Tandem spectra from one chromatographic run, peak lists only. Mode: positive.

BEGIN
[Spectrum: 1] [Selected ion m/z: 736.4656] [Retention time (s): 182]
{133.0766, 367},
{135.0924, 275},
{147.0939, 339},
{159.0951, 410},
{161.1110, 502},
{171.0961, 273},
{173.1121, 515},
{175.1278, 483},
{177.1073, 310},
{205.1049, 283},
{219.1215, 270},
{227.1635, 485},
{308.1751, 999},
{322.1916, 969},
{403.2932, 298},
{421.3045, 606},
{524.3707, 610},
{556.3974, 324}
END

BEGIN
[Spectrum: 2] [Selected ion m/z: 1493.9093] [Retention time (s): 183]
{638.4036, 60},
{698.4254, 142},
{699.4283, 63},
{758.4473, 999},
{759.4510, 422},
{760.4543, 115}
END

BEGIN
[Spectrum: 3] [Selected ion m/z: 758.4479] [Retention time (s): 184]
{211.1272, 83},
{308.1755, 87},
{322.1916, 86},
{324.2185, 181},
{437.3073, 123},
{493.3263, 317},
{494.3300, 96},
{553.3487, 245},
{554.3517, 82},
{578.3807, 567},
{579.3839, 222},
{638.4033, 934},
{639.4064, 395},
{640.4085, 90},
{698.4250, 819},
{699.4293, 382},
{700.4317, 97},
{758.4473, 999}
END

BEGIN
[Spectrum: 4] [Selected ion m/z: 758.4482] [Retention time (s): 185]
{126.0295, 173},
{196.1149, 106},
{211.1274, 383},
{324.2187, 903},
{325.2218, 180},
{437.3075, 593},
{438.3110, 158},
{493.3263, 307},
{494.3290, 102},
{553.3502, 252},
{578.3814, 563},
{579.3846, 217},
{628.4075, 125},
{638.4036, 947},
{639.4073, 374},
{698.4254, 817},
{699.4294, 373},
{758.4478, 999}
END

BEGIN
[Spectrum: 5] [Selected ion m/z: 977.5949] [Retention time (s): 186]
{222.1329, 521},
{223.1361, 71},
{324.2188, 51},
{335.2240, 999},
{336.2272, 213},
{437.3080, 46},
{545.3681, 59}
END

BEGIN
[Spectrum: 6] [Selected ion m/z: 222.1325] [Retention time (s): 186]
{58.0303, 33},
{65.0062, 62},
{67.0196, 386},
{79.0223, 156},
{80.0283, 33},
{81.0378, 443},
{91.0239, 98},
{93.0400, 147},
{95.0190, 33},
{95.0560, 999},
{96.0583, 33},
{105.0420, 51},
{107.0587, 73},
{109.0735, 476},
{141.0565, 52},
{162.0704, 59},
{222.1299, 42}
END

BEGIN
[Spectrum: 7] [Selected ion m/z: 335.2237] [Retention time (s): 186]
{81.0384, 35},
{95.0556, 186},
{109.0737, 196},
{140.0834, 58},
{158.0962, 57},
{194.1353, 249},
{195.1407, 32},
{222.1325, 999},
{223.1367, 110}
END

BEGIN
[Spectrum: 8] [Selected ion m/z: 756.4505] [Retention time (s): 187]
{98.0308, 43},
{126.0296, 175},
{142.0629, 72},
{195.1311, 45},
{196.1154, 107},
{211.1274, 403},
{212.1307, 51},
{274.1320, 69},
{324.2190, 999},
{325.2222, 196},
{437.3078, 657},
{438.3108, 186},
{578.3826, 63},
{628.4076, 145},
{629.4107, 59},
{638.4039, 116},
{639.4072, 39},
{698.4264, 101}
END

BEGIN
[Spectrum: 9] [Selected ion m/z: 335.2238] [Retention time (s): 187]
{81.0373, 34},
{95.0558, 209},
{109.0735, 183},
{194.1354, 254},
{195.1382, 33},
{222.1325, 999},
{223.1359, 105}
END

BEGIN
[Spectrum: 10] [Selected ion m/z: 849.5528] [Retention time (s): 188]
{194.1357, 37},
{222.1329, 658},
{223.1362, 93},
{274.1315, 50},
{335.2240, 999},
{336.2274, 220},
{545.3680, 34}
END

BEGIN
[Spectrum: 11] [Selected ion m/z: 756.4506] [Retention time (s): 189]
{86.0654, 41},
{98.0310, 44},
{126.0296, 167},
{142.0625, 71},
{195.1313, 44},
{196.1152, 107},
{211.1271, 390},
{212.1305, 53},
{274.1316, 70},
{324.2189, 999},
{325.2220, 196},
{437.3078, 634},
{438.3106, 183},
{578.3808, 45},
{628.4076, 138},
{629.4112, 57},
{638.4034, 92},
{698.4259, 81}
END

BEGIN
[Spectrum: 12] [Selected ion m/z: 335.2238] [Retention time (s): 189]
{67.0202, 37},
{95.0555, 184},
{109.0737, 171},
{194.1353, 234},
{222.1326, 999},
{223.1359, 127}
END

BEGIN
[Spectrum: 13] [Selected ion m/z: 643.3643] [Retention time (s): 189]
{114.0641, 476},
{142.0626, 999},
{143.0657, 79},
{154.1368, 58},
{164.0856, 40},
{192.0829, 110},
{195.1311, 69},
{196.1156, 130},
{211.1270, 211},
{220.0804, 168},
{255.1568, 200},
{274.1312, 51},
{305.1749, 38},
{324.2186, 588},
{325.2217, 128},
{402.2331, 104},
{515.3207, 181},
{516.3217, 57}
END

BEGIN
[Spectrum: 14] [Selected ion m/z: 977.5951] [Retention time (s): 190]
{222.1328, 553},
{223.1361, 79},
{324.2185, 52},
{335.2240, 999},
{336.2272, 210},
{437.3074, 46},
{545.3682, 54}
END

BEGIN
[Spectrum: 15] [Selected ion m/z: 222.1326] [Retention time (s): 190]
{58.0308, 99},
{65.0041, 126},
{67.0200, 398},
{69.0301, 32},
{79.0218, 134},
{81.0381, 552},
{82.0419, 50},
{91.0241, 122},
{93.0394, 180},
{94.0459, 78},
{95.0560, 999},
{96.0589, 56},
{107.0572, 138},
{109.0355, 39},
{109.0731, 515},
{110.0778, 50},
{141.0538, 77},
{162.0697, 108}
END

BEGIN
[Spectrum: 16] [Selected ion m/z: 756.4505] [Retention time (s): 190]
{86.0655, 42},
{98.0307, 44},
{126.0295, 182},
{142.0626, 69},
{195.1307, 47},
{196.1151, 107},
{211.1273, 403},
{212.1308, 48},
{274.1318, 71},
{324.2186, 999},
{325.2217, 205},
{437.3072, 652},
{438.3105, 175},
{578.3815, 48},
{628.4070, 140},
{629.4106, 61},
{638.4031, 88},
{698.4261, 69}
END

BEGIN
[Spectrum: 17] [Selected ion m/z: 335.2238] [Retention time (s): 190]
{67.0195, 50},
{95.0555, 254},
{109.0732, 200},
{194.1353, 259},
{195.1387, 32},
{222.1328, 999},
{223.1361, 122}
END

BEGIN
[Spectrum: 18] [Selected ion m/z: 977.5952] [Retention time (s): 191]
{222.1330, 604},
{223.1362, 85},
{324.2188, 52},
{335.2241, 999},
{336.2272, 216},
{437.3077, 47},
{545.3682, 53}
END

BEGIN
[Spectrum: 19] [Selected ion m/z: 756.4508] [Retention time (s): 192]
{86.0653, 42},
{98.0307, 49},
{126.0292, 193},
{142.0623, 68},
{195.1308, 50},
{196.1152, 112},
{211.1272, 422},
{212.1310, 56},
{274.1315, 73},
{324.2185, 999},
{325.2218, 207},
{437.3071, 625},
{438.3105, 178},
{578.3805, 50},
{628.4072, 126},
{629.4095, 52},
{638.4027, 95},
{698.4249, 83}
END

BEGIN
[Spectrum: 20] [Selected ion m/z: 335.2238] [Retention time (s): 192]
{81.0372, 51},
{95.0558, 270},
{109.0732, 217},
{194.1351, 284},
{195.1399, 34},
{222.1326, 999},
{223.1357, 121}
END

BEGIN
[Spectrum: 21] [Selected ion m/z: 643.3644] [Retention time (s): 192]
{114.0641, 533},
{142.0625, 999},
{143.0658, 81},
{154.1365, 58},
{164.0861, 44},
{192.0835, 115},
{195.1313, 73},
{196.1156, 118},
{211.1274, 220},
{220.0808, 147},
{255.1569, 192},
{274.1308, 53},
{305.1746, 47},
{324.2182, 546},
{325.2219, 115},
{402.2322, 127},
{515.3212, 152},
{516.3217, 47}
END

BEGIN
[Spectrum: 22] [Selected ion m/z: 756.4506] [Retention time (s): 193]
{86.0650, 56},
{98.0302, 62},
{126.0288, 228},
{142.0625, 75},
{195.1316, 49},
{196.1148, 132},
{211.1269, 412},
{212.1307, 60},
{274.1317, 61},
{324.2186, 999},
{325.2216, 212},
{437.3071, 631},
{438.3104, 162},
{578.3810, 85},
{628.4060, 112},
{629.4100, 46},
{638.4039, 144},
{698.4251, 105}
END

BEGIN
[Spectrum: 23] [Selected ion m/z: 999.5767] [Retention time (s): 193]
{222.1327, 440},
{223.1361, 43},
{324.2178, 30},
{335.2236, 999},
{336.2269, 153},
{437.3070, 41},
{545.3679, 64},
{658.4532, 45},
{999.5756, 253}
END

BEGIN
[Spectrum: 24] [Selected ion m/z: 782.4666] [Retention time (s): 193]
{98.0303, 37},
{126.0296, 110},
{142.0626, 88},
{195.1306, 35},
{196.1152, 123},
{211.1273, 336},
{212.1303, 46},
{274.1317, 93},
{305.1731, 32},
{324.2186, 999},
{325.2215, 202},
{437.3070, 887},
{438.3107, 246},
{439.3133, 32},
{628.4065, 282},
{629.4105, 119}
END

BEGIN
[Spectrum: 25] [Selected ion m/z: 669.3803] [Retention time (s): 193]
{114.0643, 420},
{142.0625, 999},
{143.0657, 90},
{154.1365, 67},
{164.0856, 65},
{192.0834, 183},
{195.1312, 89},
{196.1149, 174},
{211.1271, 303},
{220.0804, 338},
{255.1562, 262},
{274.1309, 84},
{305.1756, 82},
{324.2180, 932},
{325.2216, 207},
{402.2325, 223},
{515.3196, 496},
{516.3232, 163}
END

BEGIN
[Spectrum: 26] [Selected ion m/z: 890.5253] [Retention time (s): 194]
{100.0831, 311},
{120.0543, 65},
{142.0623, 51},
{248.1504, 180},
{276.1038, 37},
{276.1472, 160},
{360.2198, 32},
{403.2532, 999},
{404.2566, 255},
{405.2579, 48},
{516.3412, 61},
{615.3680, 106},
{616.3711, 43},
{762.4818, 60}
END

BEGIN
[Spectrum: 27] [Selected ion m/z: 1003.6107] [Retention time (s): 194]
{222.1329, 463},
{223.1361, 65},
{324.2189, 34},
{335.2240, 999},
{336.2272, 218},
{437.3076, 41},
{545.3683, 65},
{658.4543, 45}
END

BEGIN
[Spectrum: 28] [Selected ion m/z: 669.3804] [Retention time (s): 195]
{114.0643, 408},
{142.0626, 999},
{143.0662, 87},
{154.1367, 73},
{164.0856, 58},
{192.0832, 172},
{195.1307, 77},
{196.1151, 164},
{211.1272, 282},
{220.0806, 308},
{255.1565, 244},
{274.1316, 66},
{305.1753, 80},
{324.2183, 862},
{325.2219, 167},
{402.2326, 232},
{515.3199, 437},
{516.3231, 149}
END

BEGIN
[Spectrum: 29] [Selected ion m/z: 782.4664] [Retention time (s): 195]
{98.0304, 32},
{126.0293, 130},
{142.0628, 91},
{195.1306, 36},
{196.1151, 115},
{211.1272, 328},
{212.1302, 46},
{274.1318, 91},
{305.1748, 33},
{324.2185, 999},
{325.2219, 207},
{437.3074, 873},
{438.3105, 236},
{439.3137, 37},
{628.4068, 281},
{629.4104, 111}
END

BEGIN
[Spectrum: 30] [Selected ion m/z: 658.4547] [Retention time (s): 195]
{194.1358, 71},
{222.1328, 999},
{223.1361, 149},
{335.2238, 827},
{336.2271, 190}
END

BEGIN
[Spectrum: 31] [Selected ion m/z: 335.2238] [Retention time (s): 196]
{67.0203, 33},
{95.0557, 207},
{109.0735, 209},
{194.1352, 255},
{222.1325, 999},
{223.1359, 112}
END

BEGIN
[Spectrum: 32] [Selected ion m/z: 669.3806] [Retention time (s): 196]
{114.0642, 414},
{142.0626, 999},
{143.0659, 76},
{154.1366, 64},
{164.0853, 60},
{192.0834, 164},
{195.1306, 80},
{196.1150, 167},
{211.1270, 265},
{220.0804, 304},
{255.1566, 244},
{274.1318, 67},
{305.1752, 76},
{324.2185, 791},
{325.2216, 153},
{402.2324, 206},
{515.3205, 400},
{516.3233, 134}
END

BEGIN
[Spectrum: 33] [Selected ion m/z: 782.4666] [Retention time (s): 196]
{86.0652, 37},
{98.0307, 37},
{126.0294, 145},
{142.0627, 87},
{195.1312, 36},
{196.1154, 118},
{211.1274, 357},
{212.1298, 47},
{274.1316, 99},
{305.1753, 35},
{324.2185, 999},
{325.2218, 203},
{437.3071, 830},
{438.3105, 229},
{439.3133, 36},
{628.4068, 261},
{629.4100, 109}
END

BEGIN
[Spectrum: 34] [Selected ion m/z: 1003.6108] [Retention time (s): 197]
{222.1328, 466},
{223.1362, 65},
{324.2185, 35},
{335.2239, 999},
{336.2270, 212},
{437.3075, 38},
{545.3682, 64},
{658.4542, 41}
END

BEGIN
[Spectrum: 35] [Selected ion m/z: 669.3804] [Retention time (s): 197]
{114.0643, 406},
{142.0626, 999},
{143.0657, 77},
{154.1363, 62},
{192.0832, 180},
{195.1309, 81},
{196.1150, 155},
{211.1270, 259},
{220.0806, 293},
{255.1563, 239},
{274.1314, 72},
{289.1424, 60},
{305.1753, 80},
{324.2184, 799},
{325.2213, 173},
{402.2321, 220},
{515.3200, 416},
{516.3236, 136}
END

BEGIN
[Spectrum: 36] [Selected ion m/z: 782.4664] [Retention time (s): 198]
{126.0294, 132},
{142.0626, 79},
{195.1311, 33},
{196.1148, 107},
{211.1271, 329},
{212.1303, 47},
{274.1311, 95},
{324.2185, 999},
{325.2213, 208},
{437.3072, 807},
{438.3105, 221},
{439.3126, 37},
{628.4072, 255},
{629.4106, 103}
END

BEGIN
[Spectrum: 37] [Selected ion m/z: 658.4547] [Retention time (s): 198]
{194.1351, 79},
{222.1328, 999},
{223.1360, 147},
{335.2239, 839},
{336.2268, 192}
END

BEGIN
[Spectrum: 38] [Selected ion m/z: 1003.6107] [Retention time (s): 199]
{222.1328, 488},
{223.1359, 69},
{324.2183, 35},
{335.2239, 999},
{336.2271, 214},
{437.3074, 39},
{545.3681, 59},
{658.4540, 38}
END

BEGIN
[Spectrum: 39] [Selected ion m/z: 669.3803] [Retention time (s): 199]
{114.0642, 402},
{142.0626, 999},
{143.0657, 83},
{154.1365, 62},
{192.0833, 172},
{195.1307, 78},
{196.1151, 151},
{211.1268, 283},
{220.0804, 297},
{255.1564, 236},
{274.1317, 67},
{289.1426, 64},
{305.1755, 72},
{324.2185, 791},
{325.2216, 166},
{402.2328, 217},
{515.3202, 407},
{516.3237, 122}
END

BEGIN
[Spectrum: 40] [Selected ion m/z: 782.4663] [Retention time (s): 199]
{86.0652, 30},
{98.0308, 34},
{126.0292, 147},
{142.0627, 87},
{195.1309, 39},
{196.1150, 115},
{211.1270, 337},
{212.1304, 47},
{274.1314, 99},
{305.1753, 31},
{324.2184, 999},
{325.2215, 206},
{437.3070, 789},
{438.3099, 220},
{439.3135, 39},
{628.4067, 241},
{629.4101, 100}
END

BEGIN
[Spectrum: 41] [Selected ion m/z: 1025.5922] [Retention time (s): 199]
{224.1477, 7},
{294.1716, 5},
{326.1979, 10},
{337.2405, 18},
{521.2774, 24},
{521.7820, 13},
{522.2791, 5},
{535.3224, 6},
{1025.5924, 999}
END

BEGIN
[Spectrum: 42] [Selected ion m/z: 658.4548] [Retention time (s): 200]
{194.1354, 77},
{222.1327, 999},
{223.1355, 150},
{335.2235, 754},
{336.2267, 176}
END

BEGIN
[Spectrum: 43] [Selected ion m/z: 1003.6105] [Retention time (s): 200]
{222.1328, 531},
{223.1360, 77},
{324.2190, 34},
{335.2240, 999},
{336.2271, 219},
{437.3073, 40},
{545.3676, 58},
{658.4547, 34}
END

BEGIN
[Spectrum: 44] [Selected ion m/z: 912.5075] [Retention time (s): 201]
{595.3832, 8},
{637.3508, 6},
{912.5065, 999}
END

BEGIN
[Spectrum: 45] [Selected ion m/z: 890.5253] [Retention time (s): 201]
{86.0652, 137},
{120.0543, 48},
{134.0718, 98},
{248.1502, 140},
{276.1472, 226},
{277.1501, 40},
{290.1207, 110},
{326.2342, 141},
{343.1934, 79},
{389.2371, 999},
{390.2403, 260},
{403.2522, 52},
{487.3245, 113},
{502.3252, 389},
{503.3280, 129},
{762.4825, 341},
{763.4860, 172},
{764.4894, 45}
END

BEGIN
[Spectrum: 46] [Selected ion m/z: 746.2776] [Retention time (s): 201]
{176.0475, 5},
{370.0792, 5},
{371.1759, 13},
{398.0737, 36},
{399.0771, 8},
{546.1359, 6},
{567.3048, 7},
{611.2872, 5},
{645.2872, 9},
{660.2026, 21},
{661.2037, 5},
{686.2520, 6},
{714.2507, 49},
{715.2513, 25},
{716.2587, 9},
{718.2868, 12},
{719.2831, 8},
{746.2776, 999}
END

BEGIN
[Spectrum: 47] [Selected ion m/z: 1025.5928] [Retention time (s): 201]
{213.1069, 29},
{224.1477, 96},
{225.1524, 23},
{294.1682, 49},
{326.1993, 107},
{337.2404, 141},
{338.2437, 47},
{510.2696, 17},
{514.2884, 44},
{515.2869, 24},
{515.3453, 38},
{535.3231, 81},
{536.3293, 23},
{706.4623, 18},
{803.5206, 14},
{963.6690, 15},
{964.6668, 14},
{1025.5924, 999}
END

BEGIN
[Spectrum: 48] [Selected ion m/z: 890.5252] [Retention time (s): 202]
{86.0652, 179},
{120.0542, 58},
{134.0717, 115},
{227.1598, 44},
{248.1503, 175},
{276.1469, 262},
{277.1502, 46},
{290.1200, 112},
{326.2340, 147},
{343.1926, 83},
{389.2367, 999},
{390.2403, 248},
{487.3242, 105},
{502.3240, 423},
{503.3278, 142},
{762.4815, 340},
{763.4852, 168},
{764.4886, 39}
END

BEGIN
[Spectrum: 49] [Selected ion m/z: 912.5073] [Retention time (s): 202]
{595.3834, 11},
{912.5067, 999}
END

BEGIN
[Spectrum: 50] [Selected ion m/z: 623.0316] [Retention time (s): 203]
{289.9316, 50},
{331.9448, 96},
{351.9531, 62},
{393.9641, 186},
{408.1502, 270},
{409.1538, 79},
{413.9711, 104},
{415.9669, 105},
{455.9836, 164},
{457.9807, 55},
{475.9906, 177},
{477.9865, 305},
{540.0041, 825},
{541.0062, 93},
{558.0151, 266},
{620.2790, 235},
{621.2827, 114},
{623.0320, 999}
END

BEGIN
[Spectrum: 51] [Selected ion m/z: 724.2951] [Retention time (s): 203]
{121.0390, 99},
{123.0909, 935},
{124.0946, 129},
{151.0888, 106},
{154.0646, 365},
{193.1028, 80},
{299.1528, 506},
{300.1571, 90},
{320.1407, 320},
{399.2098, 128},
{400.2126, 70},
{416.2000, 91},
{464.7355, 109},
{470.2491, 999},
{471.2517, 317},
{488.2611, 70},
{692.2670, 157},
{693.2701, 78}
END

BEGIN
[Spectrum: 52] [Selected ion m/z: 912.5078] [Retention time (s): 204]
{524.2645, 6},
{535.3228, 7},
{595.3859, 13},
{637.3492, 6},
{912.5073, 999}
END

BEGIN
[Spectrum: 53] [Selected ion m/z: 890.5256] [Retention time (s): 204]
{86.0654, 161},
{120.0544, 58},
{134.0718, 113},
{248.1506, 146},
{276.1472, 255},
{277.1500, 47},
{290.1203, 120},
{326.2346, 161},
{343.1925, 100},
{389.2367, 999},
{390.2398, 237},
{487.3243, 104},
{502.3250, 505},
{503.3284, 168},
{601.3956, 51},
{762.4809, 387},
{763.4844, 192},
{764.4872, 47}
END

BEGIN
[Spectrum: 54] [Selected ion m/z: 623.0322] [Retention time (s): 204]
{289.9331, 47},
{331.9453, 84},
{351.9515, 64},
{393.9638, 156},
{408.1502, 234},
{409.1527, 76},
{413.9708, 111},
{415.9666, 110},
{455.9838, 160},
{457.9789, 40},
{475.9899, 167},
{477.9862, 292},
{540.0033, 863},
{541.0054, 102},
{558.0146, 269},
{620.2789, 180},
{621.2813, 98},
{623.0316, 999}
END

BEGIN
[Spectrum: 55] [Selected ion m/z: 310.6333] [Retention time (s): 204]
{86.9955, 806},
{93.0389, 742},
{105.0417, 834},
{119.0603, 533},
{121.0752, 598},
{150.0145, 999},
{151.0186, 839},
{152.0279, 465},
{165.0291, 626},
{190.0509, 633},
{191.0468, 825},
{192.0534, 713},
{218.0825, 583},
{229.0638, 997},
{256.1018, 716},
{302.0690, 905},
{303.0735, 480},
{304.0813, 480}
END

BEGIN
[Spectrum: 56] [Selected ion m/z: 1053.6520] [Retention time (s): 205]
{535.3210, 21},
{536.3293, 6},
{537.3295, 5},
{546.3163, 13},
{565.2751, 10},
{689.4227, 6},
{938.5904, 7},
{1051.6327, 72},
{1053.6506, 999}
END

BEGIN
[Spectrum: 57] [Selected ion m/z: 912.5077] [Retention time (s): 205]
{535.3229, 7},
{595.3793, 12},
{596.3826, 6},
{637.3531, 6},
{912.5073, 999}
END

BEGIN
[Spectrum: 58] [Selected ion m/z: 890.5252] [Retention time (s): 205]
{86.0653, 182},
{120.0543, 53},
{134.0721, 125},
{248.1501, 162},
{276.1470, 277},
{277.1520, 46},
{290.1200, 132},
{326.2337, 156},
{343.1927, 106},
{374.2367, 48},
{389.2367, 999},
{390.2406, 260},
{487.3254, 121},
{502.3250, 535},
{503.3287, 171},
{601.3949, 47},
{762.4816, 380},
{763.4852, 203}
END

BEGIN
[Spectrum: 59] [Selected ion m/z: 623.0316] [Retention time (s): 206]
{289.9312, 46},
{331.9448, 83},
{351.9516, 67},
{393.9638, 164},
{408.1511, 157},
{409.1528, 51},
{413.9716, 112},
{415.9661, 98},
{455.9830, 149},
{457.9800, 47},
{475.9898, 159},
{477.9854, 270},
{540.0042, 784},
{541.0067, 80},
{558.0149, 236},
{620.2784, 133},
{621.2824, 64},
{623.0312, 999}
END

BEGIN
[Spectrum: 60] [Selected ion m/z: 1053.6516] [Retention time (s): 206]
{514.2917, 5},
{535.3195, 26},
{536.3284, 8},
{546.3256, 5},
{689.4236, 5},
{938.5941, 5},
{987.5871, 5},
{1051.6340, 77},
{1053.6504, 999}
END

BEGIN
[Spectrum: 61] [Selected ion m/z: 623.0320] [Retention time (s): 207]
{289.9310, 54},
{331.9450, 96},
{351.9514, 63},
{393.9642, 168},
{408.1509, 203},
{409.1550, 51},
{413.9710, 118},
{415.9659, 108},
{455.9824, 149},
{457.9804, 54},
{475.9910, 146},
{477.9856, 302},
{540.0044, 795},
{541.0070, 93},
{558.0151, 251},
{620.2798, 154},
{621.2812, 82},
{623.0322, 999}
END

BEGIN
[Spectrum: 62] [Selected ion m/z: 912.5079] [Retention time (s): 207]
{386.2613, 15},
{512.3748, 8},
{535.3250, 24},
{536.3138, 7},
{537.3276, 9},
{595.3826, 14},
{596.3768, 7},
{796.4731, 5},
{909.5864, 6},
{910.5528, 10},
{912.5079, 999}
END

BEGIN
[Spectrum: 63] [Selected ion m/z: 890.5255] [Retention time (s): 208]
{86.0649, 169},
{134.0728, 95},
{248.1512, 143},
{276.1474, 359},
{277.1505, 73},
{290.1205, 141},
{326.2329, 208},
{343.1929, 99},
{389.2367, 791},
{390.2400, 179},
{403.2534, 103},
{487.3298, 75},
{502.3249, 999},
{503.3272, 292},
{535.3250, 111},
{601.3977, 76},
{762.4823, 553},
{763.4877, 204}
END

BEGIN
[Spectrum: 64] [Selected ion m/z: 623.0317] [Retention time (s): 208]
{289.9315, 63},
{290.9164, 47},
{331.9450, 119},
{351.9514, 84},
{393.9641, 229},
{408.1507, 113},
{413.9705, 136},
{415.9668, 125},
{455.9828, 188},
{457.9783, 58},
{475.9892, 220},
{477.9852, 360},
{540.0043, 919},
{541.0095, 103},
{558.0155, 307},
{620.2794, 97},
{621.2811, 49},
{623.0316, 999}
END

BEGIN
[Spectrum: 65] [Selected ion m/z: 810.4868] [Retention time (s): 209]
{100.0832, 203},
{128.0813, 236},
{156.0799, 999},
{157.0823, 94},
{182.0980, 200},
{213.1429, 311},
{248.1499, 78},
{308.1570, 57},
{403.2531, 251},
{404.2571, 95},
{421.2460, 67},
{469.2477, 72},
{554.3058, 97},
{598.3324, 110},
{683.3826, 83},
{725.4332, 101},
{727.4150, 62},
{810.4860, 765}
END

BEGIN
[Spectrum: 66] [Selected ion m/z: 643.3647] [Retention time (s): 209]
{114.0640, 477},
{142.0627, 999},
{154.1359, 70},
{192.0832, 130},
{196.1153, 141},
{210.1329, 236},
{211.1297, 203},
{220.0810, 155},
{255.1582, 181},
{323.2236, 188},
{324.2193, 543},
{325.2225, 85},
{402.2318, 146},
{486.3034, 77},
{515.3209, 136},
{622.3936, 80},
{640.4069, 556},
{641.4092, 135}
END

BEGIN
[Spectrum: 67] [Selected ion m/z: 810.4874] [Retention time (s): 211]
{100.0831, 205},
{128.0816, 292},
{156.0799, 999},
{157.0826, 83},
{182.0984, 153},
{213.1429, 254},
{248.1502, 89},
{276.1503, 64},
{292.1625, 85},
{403.2525, 273},
{404.2559, 76},
{421.2462, 72},
{469.2492, 85},
{554.3009, 93},
{598.3289, 94},
{683.3857, 89},
{725.4356, 85},
{810.4861, 823}
END

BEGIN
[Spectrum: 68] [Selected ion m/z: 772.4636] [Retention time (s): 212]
{308.1750, 72},
{322.1926, 85},
{338.2370, 90},
{451.3246, 72},
{507.3402, 269},
{508.3426, 79},
{560.3706, 77},
{567.3660, 227},
{568.3698, 71},
{592.3967, 545},
{593.3995, 219},
{652.4195, 932},
{653.4212, 380},
{654.4244, 92},
{712.4412, 750},
{713.4453, 380},
{714.4454, 95},
{772.4630, 999}
END

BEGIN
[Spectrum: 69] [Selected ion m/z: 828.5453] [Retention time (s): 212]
{194.1355, 61},
{196.1151, 87},
{222.1327, 999},
{223.1357, 147},
{335.2238, 747},
{336.2275, 165},
{448.3129, 300},
{449.3158, 95},
{561.3998, 197},
{562.4030, 78},
{674.4853, 130},
{675.4884, 63}
END

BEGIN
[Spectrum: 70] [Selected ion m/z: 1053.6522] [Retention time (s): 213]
{318.1546, 5},
{326.2008, 12},
{528.2597, 7},
{530.3801, 8},
{531.2623, 9},
{535.3195, 33},
{536.3280, 24},
{537.3359, 22},
{538.3360, 11},
{539.3462, 6},
{544.3053, 5},
{566.3497, 5},
{939.5964, 5},
{1051.6356, 68},
{1053.6505, 999}
END

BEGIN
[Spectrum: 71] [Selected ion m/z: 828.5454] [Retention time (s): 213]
{194.1355, 61},
{196.1149, 89},
{222.1328, 999},
{223.1361, 143},
{335.2239, 698},
{336.2272, 153},
{448.3124, 282},
{449.3163, 82},
{561.3998, 178},
{562.4023, 69},
{674.4855, 129},
{675.4894, 59}
END

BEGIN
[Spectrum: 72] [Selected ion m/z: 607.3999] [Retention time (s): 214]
{86.0657, 31},
{114.0643, 395},
{115.0686, 31},
{142.0626, 999},
{143.0662, 106},
{196.1150, 161},
{227.1593, 115},
{255.1564, 534},
{256.1607, 74},
{340.2504, 354},
{341.2545, 96},
{453.3387, 408},
{454.3417, 101},
{532.3618, 34}
END

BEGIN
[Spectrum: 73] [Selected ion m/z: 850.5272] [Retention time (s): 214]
{850.5275, 999}
END

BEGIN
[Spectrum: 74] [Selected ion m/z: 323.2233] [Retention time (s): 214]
{58.0309, 46},
{79.0217, 52},
{91.0239, 51},
{93.0393, 50},
{105.0425, 55},
{107.0570, 90},
{117.0427, 72},
{123.9977, 66},
{164.0318, 62},
{167.0379, 57},
{182.0443, 154},
{182.1345, 520},
{183.1370, 63},
{194.0442, 56},
{210.1310, 999},
{211.1336, 119},
{235.0744, 57},
{286.1498, 69}
END

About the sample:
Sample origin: Moorena bouillonii
MS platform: impact HD
Sample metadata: latitude and longitude as deposited: 13.44 N, 144.64 E; setting: Guam; material: cyanobacterial biomass; extract: dichloromethane-methanol (2:1); shrimp association: nonshrimp
Study: Moorena bouillonii extracts
MassIVE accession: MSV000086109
